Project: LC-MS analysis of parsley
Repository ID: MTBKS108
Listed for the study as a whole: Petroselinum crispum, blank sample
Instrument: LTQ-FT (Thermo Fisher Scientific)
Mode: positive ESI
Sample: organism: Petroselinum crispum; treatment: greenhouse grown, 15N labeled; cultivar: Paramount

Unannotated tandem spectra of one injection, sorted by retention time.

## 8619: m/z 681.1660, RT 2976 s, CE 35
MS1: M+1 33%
258.0532 = 22
286.0745 = 100
301.1021 = 1000
433.1554 = 26
463.0709 = 30
505.1195 = 22
549.0549 = 495
595.1484 = 44

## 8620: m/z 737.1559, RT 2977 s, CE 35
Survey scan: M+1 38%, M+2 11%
271.0970 = 1000
272.1847 = 161
433.0376 = 31
475.1174 = 33
489.1131 = 52
519.1005 = 558
520.1890 = 168
651.1259 = 131
652.0544 = 52
719.1074 = 32

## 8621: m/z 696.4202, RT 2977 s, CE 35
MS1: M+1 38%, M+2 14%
234.7897 = 229
278.8619 = 170
280.0973 = 122
317.0512 = 224
539.2553 = 202
549.4048 = 150
661.1569 = 616
662.1551 = 1000
665.2084 = 536
679.4160 = 200

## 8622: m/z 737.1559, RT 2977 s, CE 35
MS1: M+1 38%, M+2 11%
271.1243 = 1000
272.1252 = 618
273.0529 = 357
491.1016 = 41
519.0955 = 231
520.1427 = 381
521.0536 = 512
652.1747 = 75
653.1798 = 200
721.1448 = 69

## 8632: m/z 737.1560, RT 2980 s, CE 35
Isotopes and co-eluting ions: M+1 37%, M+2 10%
271.0027 = 1000
433.0918 = 50
475.2014 = 31
489.2269 = 38
519.0796 = 567
651.1297 = 135
693.2219 = 26
719.0762 = 37

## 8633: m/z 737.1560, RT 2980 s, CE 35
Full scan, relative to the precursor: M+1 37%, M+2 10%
271.0783 = 1000
272.0792 = 225
433.1074 = 35
475.0848 = 25
489.0861 = 50
519.0938 = 527
520.0979 = 208
651.0847 = 133
652.1876 = 59
719.1315 = 32

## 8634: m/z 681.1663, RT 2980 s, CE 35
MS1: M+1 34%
258.0939 = 21
286.0876 = 95
301.1208 = 1000
433.0750 = 28
463.0956 = 38
505.1577 = 28
549.1860 = 497
595.1179 = 51

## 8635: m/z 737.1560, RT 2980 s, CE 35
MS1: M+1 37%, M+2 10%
271.0819 = 1000
272.1309 = 698
273.1949 = 412
491.2069 = 55
519.1234 = 178
520.3006 = 436
521.2258 = 525
652.3120 = 95
653.0939 = 230
721.1751 = 58

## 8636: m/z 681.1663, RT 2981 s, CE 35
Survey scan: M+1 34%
258.1454 = 26
286.1005 = 91
301.1046 = 1000
302.1097 = 83
433.1407 = 28
463.0124 = 35
505.1510 = 32
549.0983 = 524
550.0449 = 63
595.0344 = 62

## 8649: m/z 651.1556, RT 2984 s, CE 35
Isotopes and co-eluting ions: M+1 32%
271.0723 = 1000
403.1196 = 21
433.1158 = 43
475.1922 = 30
519.0992 = 577
564.9960 = 52

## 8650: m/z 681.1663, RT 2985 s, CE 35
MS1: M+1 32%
258.1078 = 24
286.0339 = 94
301.1442 = 1000
433.1440 = 26
463.1470 = 44
505.1297 = 31
549.0800 = 473
595.1188 = 53

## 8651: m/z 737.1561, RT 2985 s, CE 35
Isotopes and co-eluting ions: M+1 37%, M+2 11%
271.0571 = 1000
272.0690 = 774
273.1777 = 220
490.1520 = 61
519.1365 = 251
520.1038 = 603
521.1472 = 376
651.6095 = 78
652.2654 = 106
653.0296 = 138

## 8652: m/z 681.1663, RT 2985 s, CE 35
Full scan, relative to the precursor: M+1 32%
258.0692 = 20
286.1252 = 87
301.1147 = 1000
302.1556 = 102
433.2274 = 21
463.1196 = 34
505.0985 = 29
549.0927 = 489
550.1879 = 79
595.0204 = 65

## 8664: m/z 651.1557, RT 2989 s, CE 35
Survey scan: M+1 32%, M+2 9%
271.0836 = 1000
403.2070 = 21
433.1400 = 48
475.2524 = 25
519.0891 = 621
565.0627 = 48

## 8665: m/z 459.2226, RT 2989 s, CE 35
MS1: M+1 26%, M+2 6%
133.0701 = 37
135.0161 = 147
175.0536 = 245
193.0843 = 340
211.0722 = 1000
230.8759 = 26
423.1345 = 150
440.4590 = 60
441.2438 = 295

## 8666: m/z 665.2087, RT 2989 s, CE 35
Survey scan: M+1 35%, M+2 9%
271.0636 = 1000
433.0555 = 612
503.1791 = 76

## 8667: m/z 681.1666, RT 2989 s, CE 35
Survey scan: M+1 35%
258.0981 = 20
286.0858 = 92
301.0868 = 1000
302.1506 = 141
433.1908 = 26
463.0394 = 40
505.0596 = 34
549.0710 = 468
550.1138 = 117
594.9882 = 68

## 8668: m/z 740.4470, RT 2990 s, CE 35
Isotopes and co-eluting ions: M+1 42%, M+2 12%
271.0682 = 586
272.0767 = 673
273.1011 = 378
274.0623 = 195
279.0472 = 181
520.1745 = 215
521.0909 = 287
522.1157 = 514
654.1657 = 204
705.0179 = 1000

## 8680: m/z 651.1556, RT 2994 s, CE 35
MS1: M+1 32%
271.0421 = 1000
433.0549 = 50
475.1902 = 32
519.0236 = 559
565.0276 = 55

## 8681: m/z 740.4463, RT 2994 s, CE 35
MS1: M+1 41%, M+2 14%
234.9621 = 216
271.0751 = 200
272.1208 = 210
279.1264 = 186
322.8734 = 167
367.0654 = 131
521.1382 = 108
522.1990 = 128
704.5362 = 223
705.2039 = 1000

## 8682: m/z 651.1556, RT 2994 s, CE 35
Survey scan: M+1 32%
271.0543 = 1000
272.0523 = 822
404.1549 = 25
433.1670 = 39
434.1836 = 44
476.1595 = 42
519.2219 = 384
520.0977 = 679
565.0471 = 31
566.0696 = 81

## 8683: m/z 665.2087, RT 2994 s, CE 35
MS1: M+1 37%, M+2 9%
271.0790 = 1000
433.0386 = 592
503.1487 = 55

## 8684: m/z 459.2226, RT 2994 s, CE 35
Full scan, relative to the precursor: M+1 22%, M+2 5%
133.0847 = 35
135.0139 = 144
175.0855 = 262
193.0770 = 377
211.0202 = 1000
230.8087 = 22
423.1100 = 190
440.2914 = 36
441.1143 = 291

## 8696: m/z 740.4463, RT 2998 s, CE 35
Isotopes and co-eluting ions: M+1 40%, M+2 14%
235.0135 = 215
271.0753 = 77
272.1064 = 78
278.8726 = 191
322.9419 = 124
367.0342 = 99
410.9759 = 97
454.9725 = 71
704.2836 = 117
705.0157 = 1000

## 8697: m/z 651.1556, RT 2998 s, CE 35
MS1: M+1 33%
271.0476 = 1000
272.0739 = 811
404.2078 = 25
433.0636 = 31
434.2586 = 59
476.1886 = 43
519.1725 = 337
520.1107 = 750
565.1677 = 35
566.2021 = 70

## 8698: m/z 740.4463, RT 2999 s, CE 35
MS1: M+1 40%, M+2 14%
234.9513 = 289
278.9502 = 270
322.8782 = 173
367.1230 = 161
411.0619 = 85
586.9794 = 95
588.0556 = 94
704.4594 = 165
705.2211 = 1000
706.1174 = 986

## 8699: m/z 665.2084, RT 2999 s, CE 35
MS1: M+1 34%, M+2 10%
271.0086 = 1000
433.0625 = 604
503.2379 = 67

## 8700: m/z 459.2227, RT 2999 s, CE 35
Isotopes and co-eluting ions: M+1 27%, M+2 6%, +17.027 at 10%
133.0592 = 40
135.0981 = 170
175.1636 = 268
193.0897 = 351
211.0682 = 1000
231.0846 = 32
423.1367 = 185
440.4529 = 59
441.1252 = 349

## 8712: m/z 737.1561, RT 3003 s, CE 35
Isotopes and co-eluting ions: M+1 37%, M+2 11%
271.0828 = 1000
433.1318 = 37
489.2107 = 35
519.1110 = 383
605.0547 = 236
651.0391 = 73

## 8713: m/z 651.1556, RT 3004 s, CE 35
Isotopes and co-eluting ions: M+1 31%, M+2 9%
271.0572 = 1000
272.1341 = 792
404.2177 = 24
433.0707 = 32
434.1215 = 52
476.1593 = 37
519.1275 = 330
520.0887 = 750
565.0720 = 24
566.1238 = 84

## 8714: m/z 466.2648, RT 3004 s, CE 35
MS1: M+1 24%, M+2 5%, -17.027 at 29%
233.1323 = 43
259.1288 = 104
295.0359 = 1000
312.8342 = 179
317.1779 = 919
333.1548 = 46
334.3083 = 91
398.1643 = 169
439.4584 = 73
448.3323 = 305

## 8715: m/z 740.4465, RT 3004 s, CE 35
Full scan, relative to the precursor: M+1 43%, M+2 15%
234.9664 = 230
271.0673 = 118
273.0606 = 117
278.8837 = 218
323.1111 = 110
366.9116 = 118
368.0109 = 87
411.0723 = 108
705.1335 = 520
706.1161 = 1000

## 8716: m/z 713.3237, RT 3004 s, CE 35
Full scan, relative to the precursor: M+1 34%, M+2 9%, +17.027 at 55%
537.3361 = 120
549.1654 = 174
581.2057 = 384
651.4822 = 152
662.8814 = 259
669.5302 = 208
677.1171 = 208
681.2567 = 202
694.6695 = 479
695.3278 = 1000

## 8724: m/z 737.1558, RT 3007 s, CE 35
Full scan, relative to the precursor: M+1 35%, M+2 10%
271.0479 = 1000
433.1401 = 35
489.0754 = 23
519.1422 = 292
605.0674 = 448
651.0715 = 74

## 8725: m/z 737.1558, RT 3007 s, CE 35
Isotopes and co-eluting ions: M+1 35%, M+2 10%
271.0692 = 1000
272.0682 = 192
433.1002 = 27
489.1829 = 28
519.1240 = 298
520.2147 = 100
605.0361 = 386
606.0697 = 133
651.0740 = 70
652.1002 = 29

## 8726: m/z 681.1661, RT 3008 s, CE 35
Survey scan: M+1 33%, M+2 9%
258.0007 = 24
286.0904 = 100
301.0739 = 1000
433.1581 = 21
463.0348 = 49
505.1281 = 32
549.1044 = 482
595.0133 = 64

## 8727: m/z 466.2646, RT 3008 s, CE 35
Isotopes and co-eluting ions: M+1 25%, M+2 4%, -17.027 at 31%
294.9647 = 1000
312.3256 = 68
312.9665 = 117
317.1674 = 898
329.9806 = 54
333.0204 = 71
334.3616 = 73
398.0583 = 248
448.0004 = 217
449.0296 = 88

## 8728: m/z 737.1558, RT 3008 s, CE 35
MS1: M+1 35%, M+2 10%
271.0863 = 1000
272.0341 = 584
273.0521 = 420
519.1229 = 101
520.0754 = 147
521.1320 = 368
605.1050 = 86
606.2372 = 242
607.1180 = 637
653.0218 = 120

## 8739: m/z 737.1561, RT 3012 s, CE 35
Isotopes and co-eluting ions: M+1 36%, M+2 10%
271.0892 = 1000
272.0872 = 261
403.1411 = 23
433.1469 = 26
519.1354 = 258
520.1123 = 108
605.1129 = 534
606.0931 = 272
651.0236 = 64
652.0479 = 28

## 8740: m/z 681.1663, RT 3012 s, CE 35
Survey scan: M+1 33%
258.0972 = 23
286.0779 = 93
301.0499 = 1000
433.1294 = 23
463.1689 = 45
505.1199 = 30
549.1061 = 482
595.0223 = 61

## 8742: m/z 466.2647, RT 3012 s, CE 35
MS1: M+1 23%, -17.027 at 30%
258.3230 = 231
259.0565 = 89
272.2688 = 59
294.2733 = 173
295.0123 = 764
312.8070 = 194
317.1766 = 1000
398.2598 = 86
448.2932 = 285
449.3103 = 63

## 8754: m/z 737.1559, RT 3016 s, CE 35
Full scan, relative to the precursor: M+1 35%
271.0994 = 1000
272.1163 = 271
519.0828 = 190
520.1823 = 95
605.0727 = 640
606.1042 = 427
651.0130 = 48
652.1234 = 33

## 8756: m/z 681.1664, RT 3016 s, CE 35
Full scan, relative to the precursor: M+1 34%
258.1740 = 21
286.0453 = 88
301.0994 = 1000
433.1872 = 21
463.1341 = 46
505.0425 = 31
549.1104 = 458
595.0659 = 59

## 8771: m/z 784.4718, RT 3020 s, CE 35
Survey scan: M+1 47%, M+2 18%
234.9967 = 166
279.0952 = 176
322.9620 = 192
367.0571 = 199
410.9569 = 129
455.0103 = 109
499.0284 = 83
542.8501 = 78
748.4016 = 153
749.0025 = 1000

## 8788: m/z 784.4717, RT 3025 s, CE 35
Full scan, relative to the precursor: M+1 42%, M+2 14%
234.9590 = 213
278.9376 = 214
323.0027 = 176
366.9171 = 200
411.0417 = 126
455.1818 = 84
543.0809 = 77
630.9995 = 95
748.3876 = 146
749.0460 = 1000

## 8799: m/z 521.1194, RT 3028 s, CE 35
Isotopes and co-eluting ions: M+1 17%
271.0839 = 1000
272.0334 = 999
273.0660 = 808
433.0826 = 88
434.1237 = 227
435.1477 = 375
476.0954 = 36
477.1143 = 66
502.0174 = 24
503.0493 = 57

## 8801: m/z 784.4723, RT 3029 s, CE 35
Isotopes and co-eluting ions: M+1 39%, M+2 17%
234.9873 = 216
279.0168 = 178
322.9780 = 195
366.9974 = 175
411.0150 = 116
454.9449 = 107
542.8817 = 78
631.0612 = 112
748.4196 = 223
749.1077 = 1000

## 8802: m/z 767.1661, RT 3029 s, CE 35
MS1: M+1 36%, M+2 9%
258.1518 = 45
286.1762 = 29
301.1148 = 1000
463.0804 = 59
505.1990 = 33
519.1185 = 47
549.1178 = 576
681.1108 = 202
723.1544 = 37
748.9755 = 51

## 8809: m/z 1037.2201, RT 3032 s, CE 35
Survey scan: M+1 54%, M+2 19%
766.4656 = 1000
862.0507 = 906

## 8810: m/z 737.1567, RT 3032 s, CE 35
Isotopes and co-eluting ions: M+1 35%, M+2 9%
271.0383 = 637
519.1034 = 122
561.1907 = 44
605.1591 = 1000
650.9706 = 36

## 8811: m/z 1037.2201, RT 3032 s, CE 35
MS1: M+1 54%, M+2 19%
483.2773 = 345
708.0698 = 345
813.5321 = 685
842.1609 = 297
846.6145 = 469
876.2175 = 345
919.1412 = 370
993.2004 = 930
994.2711 = 755
1001.6379 = 1000

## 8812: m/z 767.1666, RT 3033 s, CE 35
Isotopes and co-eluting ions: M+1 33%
258.0297 = 40
286.1308 = 27
301.1086 = 1000
463.1226 = 52
505.0483 = 36
519.1755 = 59
549.0972 = 526
681.1307 = 185
723.0959 = 31
748.9875 = 51

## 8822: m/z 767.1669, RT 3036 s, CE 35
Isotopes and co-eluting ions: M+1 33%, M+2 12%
258.1043 = 47
286.0565 = 33
301.1109 = 1000
463.0812 = 52
505.1136 = 40
519.2078 = 42
549.0532 = 591
681.0974 = 177
723.0744 = 33
749.0410 = 47

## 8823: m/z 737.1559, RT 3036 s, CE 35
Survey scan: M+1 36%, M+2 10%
271.1026 = 750
272.1018 = 120
403.1472 = 30
519.1304 = 138
520.1964 = 34
561.1446 = 53
605.0537 = 1000
606.1765 = 328
651.0800 = 47

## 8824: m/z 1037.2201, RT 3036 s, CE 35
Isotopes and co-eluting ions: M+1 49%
609.1639 = 625
658.5961 = 686
814.6678 = 655
875.2054 = 902
875.9440 = 654
885.6345 = 624
993.3754 = 1000
1002.3884 = 566
1006.3534 = 735
1021.7742 = 675

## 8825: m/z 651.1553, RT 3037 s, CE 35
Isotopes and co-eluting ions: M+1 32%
271.0551 = 1000
272.0776 = 762
433.0673 = 27
434.1683 = 74
475.1701 = 24
476.1407 = 40
519.2324 = 347
520.2080 = 730
565.1686 = 30
566.1631 = 81

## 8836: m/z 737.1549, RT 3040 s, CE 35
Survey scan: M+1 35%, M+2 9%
271.1023 = 783
403.1423 = 24
519.1302 = 206
561.1798 = 47
605.1044 = 1000
651.0696 = 47

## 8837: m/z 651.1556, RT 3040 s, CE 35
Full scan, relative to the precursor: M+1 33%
271.1551 = 1000
272.1078 = 598
433.0423 = 41
434.1330 = 44
475.0975 = 25
476.1067 = 26
519.1615 = 363
520.1149 = 594
565.1119 = 32
566.1074 = 61

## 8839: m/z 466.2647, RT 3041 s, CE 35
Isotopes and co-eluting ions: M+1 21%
137.1047 = 158
240.8519 = 72
258.8451 = 363
295.0742 = 1000
315.9491 = 66
316.9183 = 339
430.4231 = 107
447.4595 = 139
448.1893 = 453
448.9062 = 800

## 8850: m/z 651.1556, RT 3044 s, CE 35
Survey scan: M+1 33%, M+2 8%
271.0630 = 1000
403.1905 = 26
433.1350 = 51
475.0244 = 36
519.0904 = 605
564.9872 = 44

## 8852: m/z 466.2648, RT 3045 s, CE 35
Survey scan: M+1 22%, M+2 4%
136.9650 = 178
258.2743 = 90
258.8828 = 244
276.9437 = 55
286.0275 = 63
294.9843 = 1000
316.8741 = 457
431.1039 = 76
448.2149 = 633
449.0040 = 492

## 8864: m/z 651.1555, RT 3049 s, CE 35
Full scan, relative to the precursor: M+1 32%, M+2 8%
271.0818 = 1000
433.0488 = 48
475.1791 = 38
519.0928 = 561
565.0250 = 56

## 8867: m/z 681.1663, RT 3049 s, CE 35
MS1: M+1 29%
258.1106 = 23
286.0982 = 90
301.0976 = 1000
433.2205 = 22
463.0609 = 51
505.0645 = 31
549.0688 = 492
595.0710 = 53

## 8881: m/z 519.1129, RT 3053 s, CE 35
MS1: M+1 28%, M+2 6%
271.0894 = 683
272.0366 = 1000
433.0671 = 26
434.1353 = 103

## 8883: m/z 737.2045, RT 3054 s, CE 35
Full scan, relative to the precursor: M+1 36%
271.0654 = 1000
433.1500 = 60
475.0702 = 34
489.2194 = 50
519.0562 = 992
605.1926 = 180
651.1210 = 65

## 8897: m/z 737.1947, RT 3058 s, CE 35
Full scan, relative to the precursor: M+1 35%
271.0706 = 836
433.1401 = 61
475.1809 = 41
489.2360 = 39
519.0983 = 1000
605.0906 = 67
651.0724 = 49

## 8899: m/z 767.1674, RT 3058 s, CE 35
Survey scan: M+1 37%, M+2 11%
258.1722 = 46
286.0540 = 31
301.0432 = 1000
463.1248 = 28
519.1815 = 35
549.0399 = 339
591.1917 = 24
635.0543 = 550
681.0456 = 76
749.2468 = 27

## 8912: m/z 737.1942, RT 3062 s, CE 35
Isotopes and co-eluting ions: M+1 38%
271.0413 = 895
433.0928 = 75
475.1522 = 42
489.1901 = 49
519.0952 = 1000
605.1298 = 44
651.1230 = 47

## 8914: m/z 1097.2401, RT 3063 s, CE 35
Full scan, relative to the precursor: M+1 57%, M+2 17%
599.5695 = 471
604.0062 = 238
735.4843 = 255
877.2772 = 235
921.4719 = 1000
964.9617 = 321
1011.2368 = 502
1047.1396 = 322
1059.6624 = 457
1078.7203 = 618

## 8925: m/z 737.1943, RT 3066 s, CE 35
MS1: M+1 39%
271.0484 = 932
433.1470 = 71
475.1044 = 40
489.2169 = 46
519.0346 = 1000
605.1542 = 56
651.0464 = 50

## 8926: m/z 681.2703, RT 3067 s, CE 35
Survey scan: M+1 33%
258.1526 = 24
286.1343 = 94
301.0989 = 1000
463.1419 = 43
505.2068 = 37
549.0943 = 468
594.9553 = 58
662.1863 = 39
663.1408 = 48

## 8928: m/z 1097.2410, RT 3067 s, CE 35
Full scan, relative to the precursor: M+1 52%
618.6708 = 499
639.2529 = 377
681.5352 = 458
758.3302 = 253
920.5376 = 388
1036.6584 = 664
1049.5420 = 319
1053.4941 = 753
1054.2059 = 539
1079.3540 = 1000

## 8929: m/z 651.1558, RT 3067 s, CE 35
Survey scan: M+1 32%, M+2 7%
271.0433 = 1000
272.1287 = 897
404.1181 = 31
433.0669 = 35
433.9706 = 58
475.1459 = 24
476.2136 = 44
519.0914 = 279
520.1232 = 915
566.0671 = 89

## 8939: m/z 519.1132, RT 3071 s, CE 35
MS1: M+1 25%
271.0341 = 1000
433.0474 = 43

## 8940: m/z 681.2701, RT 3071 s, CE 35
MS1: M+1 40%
258.1246 = 27
286.1323 = 96
301.1119 = 1000
433.2040 = 25
463.1085 = 38
505.2003 = 40
549.1030 = 514
595.0058 = 63
662.0937 = 43
663.0699 = 61

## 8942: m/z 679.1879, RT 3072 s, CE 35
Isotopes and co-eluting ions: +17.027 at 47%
271.0533 = 671
395.2289 = 139
471.3145 = 113
502.7523 = 144
546.8956 = 184
548.0131 = 135
647.3465 = 648
651.4866 = 145
660.5891 = 365
661.3599 = 1000

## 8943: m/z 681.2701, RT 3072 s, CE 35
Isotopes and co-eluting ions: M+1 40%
285.9778 = 96
287.1675 = 106
301.0654 = 1000
302.0965 = 994
464.1608 = 50
506.2263 = 53
549.0569 = 153
550.1683 = 693
596.1311 = 107
664.1671 = 57

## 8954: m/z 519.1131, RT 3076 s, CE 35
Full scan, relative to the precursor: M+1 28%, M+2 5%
271.0323 = 1000
433.1635 = 86

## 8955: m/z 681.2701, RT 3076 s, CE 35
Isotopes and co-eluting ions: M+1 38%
258.1336 = 26
286.1336 = 86
301.0979 = 1000
433.2282 = 27
463.0665 = 38
505.1823 = 35
549.0811 = 523
595.0404 = 74
662.1348 = 20
663.1359 = 62

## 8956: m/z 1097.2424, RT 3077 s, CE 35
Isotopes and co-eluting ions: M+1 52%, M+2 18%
601.0524 = 136
826.6805 = 130
847.0680 = 122
848.2822 = 192
935.1377 = 98
967.6833 = 251
1047.5317 = 106
1053.0717 = 796
1053.6952 = 1000
1079.5496 = 184

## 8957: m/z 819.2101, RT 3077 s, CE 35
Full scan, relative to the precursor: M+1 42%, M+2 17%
271.0759 = 413
313.1550 = 24
433.1077 = 65
475.1768 = 22
519.1096 = 1000
553.1520 = 49
571.2527 = 146
801.1137 = 22

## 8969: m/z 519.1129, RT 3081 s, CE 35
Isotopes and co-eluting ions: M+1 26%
271.0067 = 1000
433.0566 = 105

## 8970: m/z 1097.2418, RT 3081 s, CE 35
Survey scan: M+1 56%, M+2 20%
591.3004 = 417
697.3903 = 243
705.7808 = 273
741.7023 = 365
742.8361 = 342
936.8529 = 295
1053.7424 = 466
1054.4993 = 1000
1077.8000 = 231
1079.7452 = 358

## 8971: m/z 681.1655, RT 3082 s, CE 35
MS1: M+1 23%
258.1247 = 30
286.1267 = 86
301.0810 = 1000
463.1641 = 44
505.1036 = 30
549.0242 = 474
595.0765 = 67
663.1517 = 26

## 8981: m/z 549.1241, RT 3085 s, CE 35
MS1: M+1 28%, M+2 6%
301.0933 = 1000
463.0855 = 229
505.0928 = 46
531.0705 = 32

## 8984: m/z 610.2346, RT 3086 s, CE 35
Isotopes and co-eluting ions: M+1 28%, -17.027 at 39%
291.1000 = 61
309.0197 = 1000
327.0176 = 53
345.0815 = 72
521.0854 = 156
538.5406 = 144
539.2022 = 239
556.8453 = 331
575.0720 = 102
592.2000 = 56

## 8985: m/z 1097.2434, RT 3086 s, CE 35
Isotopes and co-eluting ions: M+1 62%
475.1476 = 231
475.8463 = 193
715.5428 = 183
924.8419 = 166
983.4384 = 297
1019.0873 = 185
1053.6857 = 1000
1054.6653 = 309
1079.4829 = 149
1080.5361 = 733

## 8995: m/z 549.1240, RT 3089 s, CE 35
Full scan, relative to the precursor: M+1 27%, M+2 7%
255.1030 = 22
301.1400 = 1000
463.0640 = 234
505.0989 = 47
531.0938 = 26

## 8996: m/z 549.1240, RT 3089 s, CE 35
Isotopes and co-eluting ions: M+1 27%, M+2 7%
301.1653 = 1000
302.1154 = 91
463.0440 = 189
464.0325 = 31
505.0472 = 40
531.0733 = 22

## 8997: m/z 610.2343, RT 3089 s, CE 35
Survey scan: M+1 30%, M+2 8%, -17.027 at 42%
290.9777 = 80
309.0108 = 1000
345.0916 = 85
521.0023 = 191
538.3026 = 67
539.0364 = 307
556.0713 = 70
556.9058 = 335
575.1393 = 106
592.2766 = 58

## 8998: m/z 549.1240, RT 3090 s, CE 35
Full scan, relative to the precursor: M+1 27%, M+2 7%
301.1108 = 665
302.1324 = 1000
303.2167 = 202
463.2601 = 84
464.0629 = 295
465.1015 = 92
506.0999 = 78
507.1954 = 21
532.0451 = 45

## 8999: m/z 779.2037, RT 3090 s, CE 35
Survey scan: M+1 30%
271.0584 = 950
313.1341 = 21
433.1423 = 102
475.1055 = 30
519.0922 = 1000
531.2769 = 53
693.2222 = 29
761.1963 = 25

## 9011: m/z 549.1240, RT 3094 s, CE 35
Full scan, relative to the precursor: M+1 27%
301.1073 = 1000
302.1058 = 86
463.0934 = 176
464.0917 = 24
505.0909 = 37
531.0860 = 20

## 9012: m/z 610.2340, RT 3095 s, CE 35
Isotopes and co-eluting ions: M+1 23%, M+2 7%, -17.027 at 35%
291.0670 = 100
309.1788 = 1000
344.9390 = 141
521.1624 = 235
538.3298 = 94
539.1146 = 455
556.1374 = 94
556.9293 = 405
575.1362 = 120
592.2794 = 95

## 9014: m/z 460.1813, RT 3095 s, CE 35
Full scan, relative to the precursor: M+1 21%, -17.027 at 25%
195.1161 = 798
219.0413 = 1000
261.1649 = 682
285.2165 = 146
303.2044 = 405
388.9735 = 181
407.1508 = 603
424.4853 = 148
425.1115 = 200
442.7348 = 183

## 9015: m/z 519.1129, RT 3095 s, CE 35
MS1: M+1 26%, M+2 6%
271.0940 = 779
272.0161 = 1000
434.1525 = 47

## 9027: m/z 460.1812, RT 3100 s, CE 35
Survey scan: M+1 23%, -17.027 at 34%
195.0416 = 753
219.0677 = 1000
237.0295 = 113
261.1589 = 676
303.0832 = 366
389.0618 = 139
406.9356 = 786
425.0321 = 192
442.4206 = 138
443.1026 = 109

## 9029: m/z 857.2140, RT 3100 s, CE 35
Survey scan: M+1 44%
271.0695 = 662
321.1260 = 45
323.1573 = 27
433.0637 = 85
475.1893 = 36
519.0794 = 1000
587.0812 = 25
609.1065 = 46
651.1387 = 77
838.8555 = 29

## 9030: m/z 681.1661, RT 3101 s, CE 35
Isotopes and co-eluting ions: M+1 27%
258.1358 = 21
286.1185 = 99
301.0805 = 1000
463.0640 = 43
505.2802 = 30
549.0628 = 455
595.0656 = 63
662.2662 = 35
663.2877 = 25

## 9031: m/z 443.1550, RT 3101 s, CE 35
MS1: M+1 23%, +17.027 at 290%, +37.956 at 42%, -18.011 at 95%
205.1163 = 929
271.1844 = 226
297.2296 = 343
320.8089 = 152
369.3914 = 183
398.7801 = 176
399.3883 = 489
407.0973 = 186
425.1029 = 1000
425.9508 = 173
